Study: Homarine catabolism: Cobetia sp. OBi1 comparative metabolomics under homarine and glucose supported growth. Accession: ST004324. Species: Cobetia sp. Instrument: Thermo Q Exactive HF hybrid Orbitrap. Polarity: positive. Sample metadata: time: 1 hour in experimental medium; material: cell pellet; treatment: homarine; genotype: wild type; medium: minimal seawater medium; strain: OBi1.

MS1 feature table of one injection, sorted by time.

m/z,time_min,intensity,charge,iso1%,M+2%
628.195,1.48,1.4e4,-,-,-
773.627,1.48,1.3e4,-,-,-
121.029,1.48,1.3e4,-,-,-
358.295,1.48,1.3e4,-,-,-
596.465,1.49,4.4e4,1,38,-
330.264,1.49,2.0e4,-,-,-
169.086,1.49,1.8e4,-,-,-
288.217,1.49,1.7e4,-,-,-
494.260,1.49,1.6e4,-,-,-
356.280,1.53,7.5e3,-,-,-
853.682,1.55,2.0e4,1,80,-
150.112,1.55,8.4e3,-,-,-
304.175,1.56,7.9e4,1,16,-
380.192,1.56,2.2e4,-,-,-
259.118,1.56,1.7e4,-,-,-
276.144,1.56,1.4e4,-,-,-
281.138,1.56,1.3e4,-,-,-
139.075,1.56,8.2e3,-,-,-
300.217,1.58,6.8e4,1,16,-
408.223,1.58,4.6e4,1,22,-
272.186,1.58,2.3e4,-,-,-
360.180,1.58,1.2e4,-,-,-
356.243,1.58,1.2e4,-,-,-
404.207,1.60,6.3e4,1,27,-
119.086,1.60,3.8e4,-,-,-
445.233,1.60,3.3e4,1,24,-
157.170,1.60,3.2e4,-,-,-
387.180,1.60,3.1e4,-,-,-
106.065,1.60,2.9e4,-,-,-
255.159,1.60,2.1e4,-,-,-
316.212,1.60,1.9e4,-,-,-
243.183,1.60,1.7e4,-,-,-
269.211,1.60,1.6e4,-,-,-
332.279,1.60,1.5e4,-,-,-
107.086,1.60,1.4e4,-,-,-
135.080,1.60,1.1e4,-,-,-
502.280,1.60,1.0e4,-,-,-
171.138,1.60,9.9e3,-,-,-
362.217,1.60,9.6e3,-,-,-
316.321,1.60,8.6e3,-,-,-
332.207,1.60,8.3e3,-,-,-
195.138,1.60,8.2e3,-,-,-
96.056,1.62,4.6e4,-,-,-
120.056,1.62,2.4e4,-,-,-
488.301,1.62,1.9e4,-,-,-
158.097,1.62,1.2e4,-,-,-
233.112,1.62,1.1e4,-,-,-
348.202,1.62,1.0e4,-,-,-
218.154,1.62,9.0e3,-,-,-
272.143,1.62,8.7e3,-,-,-
121.051,1.62,8.6e3,-,-,-
795.628,1.62,7.6e3,-,-,-
302.233,1.63,9.0e3,-,-,-
171.186,1.63,7.9e3,-,-,-
105.070,1.65,1.8e4,-,-,-
101.060,1.65,1.4e4,-,-,-
90.111,1.65,9.8e3,-,-,-
172.170,1.65,8.7e3,-,-,-
286.202,1.65,8.3e3,-,-,-
114.128,1.65,7.9e3,-,-,-
123.081,1.67,2.3e4,-,-,-
163.075,1.67,2.0e4,-,-,-
181.122,1.67,9.9e3,-,-,-
158.154,1.69,3.6e4,-,-,-
329.153,1.69,2.3e4,-,-,-
274.201,1.69,1.8e4,-,-,-
239.128,1.69,1.5e4,-,-,-
192.138,1.69,1.4e4,-,-,-
475.298,1.69,1.1e4,-,-,-
336.326,1.69,9.9e3,-,-,-
309.227,1.69,9.5e3,-,-,-
288.181,1.69,8.8e3,-,-,-
217.089,1.69,8.7e3,-,-,-
326.254,1.69,8.2e3,-,-,-
139.112,1.69,8.0e3,-,-,-
348.238,1.69,7.5e3,-,-,-
360.202,1.70,2.2e4,-,-,-
113.060,1.70,1.8e4,-,-,-
207.159,1.70,1.5e4,-,-,-
123.117,1.70,1.1e4,-,-,-
284.186,1.70,1.1e4,-,-,-
121.101,1.70,1.0e4,-,-,-
258.170,1.70,9.6e3,-,-,-
280.175,1.70,9.4e3,-,-,-
400.888,1.70,8.6e3,-,-,-
318.191,1.72,1.2e4,-,-,-
279.171,1.72,9.7e3,-,-,-
211.133,1.72,8.5e3,-,-,-
84.045,1.72,7.9e3,-,-,-
251.185,1.74,4.9e4,-,-,-
217.107,1.74,1.9e4,-,-,-
149.060,1.74,1.5e4,-,-,-
262.165,1.74,1.4e4,-,-,-
169.122,1.74,1.1e4,-,-,-
208.191,1.74,1.0e4,-,-,-
228.232,1.74,8.9e3,-,-,-
256.154,1.74,8.1e3,-,-,-
117.139,1.74,7.9e3,-,-,-
277.128,1.75,5.5e4,-,-,-
299.110,1.75,4.5e4,-,-,-
350.218,1.75,2.7e4,-,-,-
335.181,1.75,1.6e4,-,-,-
364.197,1.75,1.6e4,-,-,-
290.196,1.75,1.5e4,-,-,-
245.186,1.75,1.4e4,-,-,-
191.091,1.75,1.1e4,-,-,-
316.223,1.75,8.0e3,-,-,-
220.133,1.77,1.5e4,-,-,-
136.112,1.77,1.0e4,-,-,-
164.107,1.77,1.0e4,-,-,-
173.081,1.77,9.3e3,-,-,-
304.212,1.77,8.1e3,-,-,-
260.186,1.79,2.8e4,-,-,-
123.081,1.79,2.1e4,-,-,-
564.359,1.79,1.2e4,-,-,-
164.136,1.79,1.1e4,-,-,-
302.244,1.81,2.9e4,-,-,-
198.185,1.81,2.6e4,-,-,-
73.065,1.81,1.1e4,-,-,-
147.080,1.81,9.8e3,-,-,-
237.170,1.81,9.7e3,-,-,-
137.096,1.81,8.1e3,-,-,-
520.333,1.82,2.6e4,-,-,-
246.170,1.82,2.1e4,-,-,-
149.117,1.82,1.6e4,-,-,-
352.233,1.82,1.1e4,-,-,-
305.243,1.82,1.1e4,-,-,-
130.123,1.82,9.0e3,-,-,-
346.222,1.82,8.7e3,-,-,-
141.091,1.82,8.4e3,-,-,-
198.124,1.82,8.2e3,-,-,-
216.196,1.82,8.0e3,-,-,-
188.958,1.84,4.6e4,-,-,-
476.307,1.84,4.2e4,1,22,-
180.102,1.84,4.1e4,-,-,-
120.081,1.84,2.4e4,-,-,-
183.102,1.84,1.4e4,-,-,-
155.107,1.84,1.0e4,-,-,-
274.165,1.84,9.1e3,-,-,-
209.154,1.84,9.0e3,-,-,-
432.280,1.86,7.0e4,1,20,-
156.138,1.86,1.8e4,-,-,-
231.170,1.86,1.7e4,-,-,-
336.326,1.86,8.2e3,-,-,-
190.957,1.88,4.4e4,-,-,-
193.144,1.88,3.2e4,-,-,-
164.074,1.88,2.7e4,-,-,-
187.079,1.88,1.5e4,-,-,-
407.092,1.88,1.5e4,-,-,-
111.081,1.88,1.3e4,-,-,-
286.157,1.88,1.2e4,-,-,-
186.149,1.88,1.1e4,-,-,-
306.191,1.88,9.8e3,-,-,-
383.103,1.89,5.4e4,-,-,-
210.170,1.89,2.1e4,-,-,-
405.085,1.89,1.6e4,-,-,-
238.201,1.89,1.2e4,-,-,-
179.118,1.89,1.1e4,-,-,-
402.137,1.89,1.1e4,-,-,-
223.154,1.89,1.1e4,-,-,-
364.233,1.89,1.0e4,-,-,-
245.096,1.89,9.7e3,-,-,-
139.095,1.89,7.8e3,-,-,-
168.123,1.89,7.5e3,-,-,-
385.110,1.91,5.4e4,-,-,-
135.102,1.91,4.6e4,-,-,-
218.175,1.91,2.1e4,-,-,-
152.128,1.91,1.4e4,-,-,-
156.081,1.91,7.6e3,-,-,-
230.175,1.93,3.2e4,-,-,-
275.233,1.93,2.7e4,-,-,-
135.097,1.93,1.0e4,-,-,-
302.207,1.93,8.7e3,-,-,-
332.218,1.93,8.4e3,-,-,-
212.164,1.95,3.6e4,-,-,-
172.133,1.95,1.7e4,-,-,-
347.243,1.95,1.5e4,-,-,-
327.201,1.95,1.4e4,-,-,-
128.107,1.95,1.3e4,-,-,-
154.123,1.95,1.2e4,-,-,-
184.170,1.95,8.5e3,-,-,-
219.113,1.96,2.2e4,-,-,-
134.090,1.96,1.7e4,-,-,-
123.081,1.96,1.6e4,-,-,-
202.086,1.96,1.5e4,-,-,-
400.887,1.96,1.1e4,-,-,-
243.207,1.96,9.9e3,-,-,-
283.175,1.98,4.0e4,-,-,-
191.085,1.98,1.0e4,-,-,-
321.148,1.98,9.7e3,-,-,-
320.207,1.98,8.8e3,-,-,-
214.144,1.98,7.5e3,-,-,-
184.133,1.98,7.5e3,-,-,-
362.254,2.00,9.1e3,-,-,-
231.251,2.00,9.0e3,-,-,-
171.102,2.00,8.0e3,-,-,-
143.107,2.01,3.4e4,-,-,-
163.123,2.01,1.9e4,-,-,-
125.096,2.01,1.5e4,-,-,-
128.143,2.01,1.0e4,-,-,-
209.139,2.01,9.5e3,-,-,-
171.138,2.01,9.4e3,-,-,-
85.040,2.01,9.1e3,-,-,-
182.190,2.01,9.0e3,-,-,-
475.297,2.01,8.1e3,-,-,-
192.160,2.03,3.3e4,-,-,-
262.238,2.03,1.2e4,-,-,-
196.097,2.05,5.4e4,-,-,-
195.081,2.05,1.0e4,-,-,-
318.191,2.05,8.4e3,-,-,-
343.295,2.07,3.5e4,-,-,-
248.186,2.07,2.1e4,-,-,-
167.107,2.07,1.8e4,-,-,-
202.217,2.07,1.2e4,-,-,-
371.327,2.07,9.1e3,-,-,-
135.047,2.07,8.9e3,-,-,-
137.060,2.07,8.5e3,-,-,-
164.107,2.07,8.2e3,-,-,-
185.117,2.08,1.1e4,-,-,-
294.952,2.08,1.1e4,-,-,-
318.202,2.08,9.5e3,-,-,-
284.206,2.08,9.2e3,-,-,-
123.100,2.08,8.9e3,-,-,-
240.232,2.08,8.3e3,-,-,-
218.211,2.08,8.1e3,-,-,-
107.967,2.10,1.4e4,-,-,-
296.141,2.10,1.4e4,-,-,-
279.019,2.10,1.2e4,-,-,-
394.352,2.10,9.3e3,-,-,-
198.149,2.12,3.5e4,-,-,-
216.159,2.12,2.9e4,-,-,-
299.149,2.12,2.1e4,-,-,-
261.217,2.12,1.8e4,-,-,-
321.131,2.12,1.2e4,-,-,-
172.153,2.12,1.2e4,-,-,-
359.208,2.12,1.1e4,-,-,-
218.154,2.12,8.7e3,-,-,-
100.040,2.14,9.4e3,-,-,-
135.080,2.14,8.5e3,-,-,-
316.175,2.15,1.1e4,-,-,-
165.113,2.15,1.0e4,-,-,-
150.027,2.15,7.8e3,-,-,-
364.233,2.15,7.6e3,-,-,-
344.207,2.17,4.7e4,1,21,-
115.095,2.17,3.1e4,-,-,-
237.123,2.17,2.4e4,-,-,-
133.086,2.17,1.6e4,-,-,-
148.061,2.17,1.3e4,-,-,-
240.171,2.17,8.0e3,-,-,-
78.956,2.17,8.0e3,-,-,-
240.181,2.19,3.6e4,-,-,-
273.091,2.19,1.9e4,-,-,-
177.112,2.19,1.3e4,-,-,-
493.327,2.19,1.1e4,-,-,-
151.087,2.19,1.1e4,-,-,-
288.944,2.19,9.5e3,-,-,-
306.181,2.19,9.2e3,-,-,-
295.165,2.19,9.0e3,-,-,-
253.191,2.19,8.8e3,-,-,-
361.113,2.20,1.1e4,-,-,-
141.066,2.22,3.6e4,-,-,-
384.358,2.22,1.1e4,-,-,-
237.946,2.22,7.8e3,-,-,-
261.121,2.24,3.0e4,-,-,-
142.086,2.24,2.5e4,-,-,-
409.165,2.24,1.9e4,-,-,-
463.229,2.24,1.7e4,-,-,-
232.154,2.24,1.2e4,-,-,-
162.088,2.24,9.7e3,-,-,-
139.095,2.24,9.2e3,-,-,-
101.060,2.24,7.8e3,-,-,-
341.093,2.25,5.7e4,-,-,-
229.064,2.25,5.3e4,-,-,-
229.155,2.25,2.8e4,-,-,-
254.150,2.25,2.6e4,-,-,-
181.026,2.25,2.6e4,-,-,-
256.166,2.25,2.1e4,-,-,-
245.139,2.25,2.0e4,-,-,-
308.206,2.25,2.0e4,-,-,-
315.158,2.25,1.9e4,-,-,-
288.101,2.25,1.9e4,-,-,-
123.081,2.25,1.8e4,-,-,-
297.192,2.25,1.1e4,-,-,-
316.285,2.25,1.0e4,-,-,-
332.186,2.25,1.0e4,-,-,-
169.133,2.25,9.6e3,-,-,-
300.192,2.25,8.0e3,-,-,-
326.207,2.25,7.7e3,-,-,-
267.145,2.27,8.6e4,-,-,-
147.055,2.27,6.1e4,-,-,-
328.164,2.27,4.2e4,-,-,-
124.076,2.27,4.0e4,-,-,-
203.139,2.27,3.6e4,-,-,-
116.071,2.27,3.2e4,-,-,-
184.133,2.27,2.4e4,-,-,-
227.139,2.27,2.4e4,-,-,-
280.176,2.27,2.4e4,-,-,-
233.150,2.27,2.4e4,-,-,-
210.113,2.27,2.2e4,-,-,-
287.136,2.27,2.1e4,-,-,-
187.144,2.27,1.6e4,-,-,-
139.087,2.27,1.2e4,-,-,-
172.097,2.27,1.1e4,-,-,-
360.248,2.29,8.8e4,-,-,-
315.191,2.29,8.1e4,-,-,-
196.154,2.29,7.2e4,-,-,-
301.121,2.29,7.2e4,-,-,-
247.167,2.29,6.6e4,-,-,-
231.080,2.29,6.4e4,-,-,-
152.071,2.29,5.8e4,-,-,-
142.123,2.29,5.8e4,-,-,-
261.090,2.29,4.9e4,-,-,-
215.139,2.29,4.5e4,-,-,-
90.055,2.29,4.0e4,-,-,-
271.072,2.29,3.8e4,-,-,-
166.086,2.29,3.1e4,-,-,-
193.103,2.29,2.9e4,-,-,-
231.134,2.29,2.7e4,-,-,-
313.177,2.29,2.7e4,-,-,-
89.060,2.29,2.6e4,-,-,-
358.236,2.29,2.4e4,-,-,-
285.181,2.29,2.3e4,-,-,-
189.123,2.29,2.0e4,-,-,-
712.320,2.29,1.7e4,-,-,-
153.091,2.29,1.6e4,-,-,-
125.096,2.29,1.6e4,-,-,-
258.279,2.29,1.6e4,-,-,-
257.103,2.29,1.4e4,-,-,-
152.107,2.29,1.3e4,-,-,-
211.108,2.29,1.2e4,-,-,-
144.102,2.29,1.1e4,-,-,-
153.102,2.29,1.1e4,-,-,-
304.175,2.29,1.0e4,-,-,-
137.071,2.29,1.0e4,-,-,-
200.128,2.29,1.0e4,-,-,-
670.372,2.31,8.4e4,1,33,-
699.325,2.31,6.1e4,1,37,-
205.064,2.31,4.7e4,-,-,-
98.060,2.31,4.1e4,-,-,-
259.075,2.31,3.7e4,-,-,-
277.085,2.31,3.6e4,-,-,-
652.272,2.31,3.1e4,-,-,-
154.086,2.31,2.7e4,-,-,-
264.155,2.31,2.7e4,-,-,-
330.264,2.31,1.6e4,-,-,-
198.124,2.31,1.5e4,-,-,-
623.338,2.31,1.5e4,-,-,-
84.045,2.31,1.3e4,-,-,-
186.113,2.31,1.1e4,-,-,-
158.081,2.31,1.1e4,-,-,-
160.097,2.31,1.1e4,-,-,-
198.113,2.31,9.3e3,-,-,-
194.887,2.31,8.1e3,-,-,-
647.296,2.32,3.8e4,1,30,-
234.134,2.32,2.8e4,-,-,-
692.223,2.32,1.2e4,-,-,-
258.170,2.32,1.0e4,-,-,-
194.118,2.34,8.2e4,-,-,-
230.248,2.34,6.5e4,-,-,-
315.301,2.34,2.5e4,-,-,-
164.093,2.34,1.3e4,-,-,-
150.027,2.34,1.1e4,-,-,-
208.154,2.34,8.7e3,-,-,-
147.080,2.36,1.4e4,-,-,-
135.047,2.36,1.2e4,-,-,-
101.116,2.36,9.2e3,-,-,-
103.123,2.36,8.8e3,-,-,-
157.097,2.36,7.9e3,-,-,-
216.067,2.36,7.7e3,-,-,-
176.092,2.36,7.6e3,-,-,-
62.982,2.37,2.5e4,-,-,-
93.045,2.37,2.3e4,-,-,-
123.081,2.37,1.4e4,-,-,-
239.175,2.37,1.2e4,-,-,-
90.111,2.37,1.2e4,-,-,-
227.069,2.37,8.1e3,-,-,-
236.073,2.39,1.4e4,-,-,-
226.211,2.39,1.2e4,-,-,-
429.016,2.39,1.0e4,-,-,-
123.100,2.39,8.3e3,-,-,-
92.071,2.39,8.2e3,-,-,-
130.967,2.41,2.2e4,-,-,-
145.979,2.41,1.5e4,-,-,-
78.956,2.41,1.0e4,-,-,-
150.091,2.41,9.9e3,-,-,-
181.109,2.41,8.5e3,-,-,-
162.009,2.42,6.0e4,-,-,-
164.067,2.42,3.3e4,-,-,-
103.956,2.42,3.2e4,-,-,-
413.987,2.42,3.0e4,-,-,-
164.007,2.42,2.7e4,-,-,-
250.941,2.42,2.5e4,-,-,-
370.963,2.42,1.7e4,-,-,-
324.846,2.42,1.5e4,-,-,-
423.183,2.42,1.4e4,-,-,-
251.223,2.42,1.2e4,-,-,-
322.848,2.42,1.2e4,-,-,-
139.018,2.42,1.2e4,-,-,-
112.112,2.42,1.1e4,-,-,-
384.146,2.42,1.0e4,-,-,-
